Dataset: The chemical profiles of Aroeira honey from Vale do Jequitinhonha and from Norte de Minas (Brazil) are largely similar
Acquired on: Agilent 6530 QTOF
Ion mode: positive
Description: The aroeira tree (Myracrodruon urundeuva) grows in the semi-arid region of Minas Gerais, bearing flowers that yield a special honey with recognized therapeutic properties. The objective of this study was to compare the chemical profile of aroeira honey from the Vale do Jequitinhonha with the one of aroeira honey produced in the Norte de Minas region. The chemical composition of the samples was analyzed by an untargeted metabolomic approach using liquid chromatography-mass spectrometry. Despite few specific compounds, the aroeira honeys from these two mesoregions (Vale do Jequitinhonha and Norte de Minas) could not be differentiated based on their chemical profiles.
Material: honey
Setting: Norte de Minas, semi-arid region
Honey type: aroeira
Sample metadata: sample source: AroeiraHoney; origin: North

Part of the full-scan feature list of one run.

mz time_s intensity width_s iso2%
350.139 482 1.0e3 9 -
114.092 483 3.5e3 21 -
228.101 483 1.2e3 4 -
309.098 483 4.2e3 7 -
110.975 483 2.9e3 9 -
302.196 483 2.6e3 5 -
297.242 483 2.3e3 13 -
273.092 483 1.6e3 5 -
281.102 483 1.1e3 4 -
217.109 483 1.0e3 3 -
167.037 483 1.0e3 4 -
153.139 484 1.9e3 19 -
170.997 484 1.9e3 9 -
237.077 484 1.1e3 3 -
477.823 484 1.0e3 10 -
127.039 484 2.1e3 7 -
152.982 484 1.3e3 34 -
323.114 484 1.1e3 4 -
120.908 484 1.1e3 16 -
529.202 485 4.5e3 11 -
192.102 485 4.5e3 5 -
258.076 485 2.7e3 4 -
295.119 485 1.2e3 4 -
363.118 485 1.3e3 26 -
238.107 485 1.2e3 4 -
441.294 485 1.0e3 7 -
132.081 486 3.3e3 5 -
273.184 486 1.2e3 17 -
408.165 486 1.1e3 10 -
123.117 486 1.0e3 23 -
368.103 486 1.7e3 7 -
140.960 486 1.3e3 4 -
365.134 486 1.2e3 10 -
178.086 487 1.8e3 5 -
445.796 487 1.7e3 61 -
227.125 487 3.4e3 4 -
104.050 487 1.3e3 6 -
107.049 488 1.5e3 3 -
303.143 488 1.1e3 6 -
242.092 488 4.1e3 4 -
261.042 488 1.0e3 6 -
296.148 489 1.6e3 5 -
310.129 489 1.1e3 11 -
194.118 489 1.2e3 20 -
223.098 489 1.1e3 9 -
257.092 490 3.9e3 4 -
204.064 490 1.3e3 2 -
363.114 490 1.4e3 10 -
140.957 490 1.1e3 3 -
266.139 491 2.8e3 5 -
161.064 491 1.7e3 4 -
356.135 491 1.2e3 4 -
137.965 491 1.5e3 13 -
138.964 491 1.1e3 11 -
144.102 491 1.0e3 40 -
327.134 492 4.6e3 4 -
365.104 492 1.4e3 15 -
166.958 492 1.3e3 23 -
565.271 492 1.0e3 4 -
148.076 493 2.0e3 4 -
353.304 493 1.2e3 33 -
140.957 493 9.8e2 4 -
225.110 494 4.3e3 8 -
371.168 494 3.2e3 5 -
451.169 494 2.0e3 4 -
347.124 494 1.5e3 11 -
111.045 494 1.0e3 16 -
217.105 495 1.3e3 11 -
304.140 495 1.2e3 6 -
183.099 495 1.1e3 11 -
216.124 495 1.1e3 5 -
124.039 495 1.3e3 7 -
405.155 495 1.2e3 3 -
151.114 495 1.1e3 8 -
125.095 495 9.9e2 11 -
303.138 496 3.3e3 8 -
332.115 496 3.2e3 4 -
156.081 496 1.4e3 14 -
126.967 496 1.2e3 16 -
173.072 496 9.9e2 6 -
331.130 496 4.5e3 7 -
218.066 496 2.8e3 5 -
368.208 496 1.5e3 5 -
145.082 496 1.3e3 8 -
411.112 496 1.2e3 5 -
144.105 496 1.1e3 5 -
128.142 496 1.0e3 24 -
321.145 497 3.1e3 9 -
276.124 497 2.8e3 10 -
132.081 497 1.9e3 9 -
477.822 497 9.9e2 9 -
277.121 497 1.1e3 5 -
162.056 498 1.3e3 5 -
373.184 498 1.3e3 5 -
134.062 498 1.1e3 5 -
213.063 498 1.0e3 4 -
135.045 498 2.3e3 4 -
332.119 498 1.7e3 8 -
230.099 498 1.4e3 6 -
347.087 498 1.2e3 19 -
